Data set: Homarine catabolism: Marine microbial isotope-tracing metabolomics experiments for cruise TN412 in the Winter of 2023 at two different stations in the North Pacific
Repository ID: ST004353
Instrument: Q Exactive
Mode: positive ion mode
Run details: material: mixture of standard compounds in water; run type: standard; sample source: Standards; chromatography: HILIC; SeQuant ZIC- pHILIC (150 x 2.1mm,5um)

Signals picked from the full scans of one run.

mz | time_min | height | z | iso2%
142.006 | 18.75 | 3.5e4 | - | -
112.051 | 18.75 | 3.0e4 | - | -
169.095 | 18.77 | 4.9e4 | - | -
285.069 | 18.77 | 4.0e4 | - | -
289.053 | 18.77 | 3.3e4 | - | -
307.051 | 18.77 | 2.7e4 | - | -
141.983 | 18.79 | 5.4e4 | - | -
191.077 | 18.80 | 3.4e4 | - | -
158.986 | 18.82 | 3.1e4 | - | -
115.964 | 18.83 | 5.3e4 | - | -
209.013 | 18.83 | 3.8e4 | - | -
208.935 | 18.83 | 3.5e4 | - | -
100.076 | 18.93 | 1.6e5 | - | -
60.064 | 18.96 | 6.0e4 | - | -
165.991 | 18.96 | 3.0e4 | - | -
164.971 | 18.97 | 7.2e4 | - | -
77.039 | 18.97 | 3.4e4 | - | -
394.905 | 19.05 | 7.2e4 | - | -
362.910 | 19.07 | 5.8e4 | - | -
495.849 | 19.07 | 3.4e4 | - | -
344.929 | 19.07 | 3.3e4 | - | -
112.051 | 19.07 | 3.1e4 | - | -
279.915 | 19.08 | 8.0e4 | - | -
345.883 | 19.08 | 7.3e4 | - | -
340.928 | 19.08 | 6.0e4 | - | -
259.937 | 19.08 | 5.3e4 | - | -
561.782 | 19.08 | 4.9e4 | - | -
313.143 | 19.08 | 4.8e4 | - | -
319.880 | 19.08 | 3.9e4 | - | -
316.928 | 19.10 | 1.8e5 | - | -
299.901 | 19.10 | 1.6e5 | - | -
514.859 | 19.10 | 1.6e5 | - | -
284.870 | 19.10 | 1.3e5 | - | -
519.814 | 19.10 | 7.6e4 | - | -
400.908 | 19.10 | 4.9e4 | - | -
490.893 | 19.10 | 4.4e4 | - | -
497.832 | 19.10 | 4.2e4 | - | -
304.857 | 19.10 | 3.9e4 | - | -
555.843 | 19.10 | 3.7e4 | - | -
303.902 | 19.10 | 3.4e4 | - | -
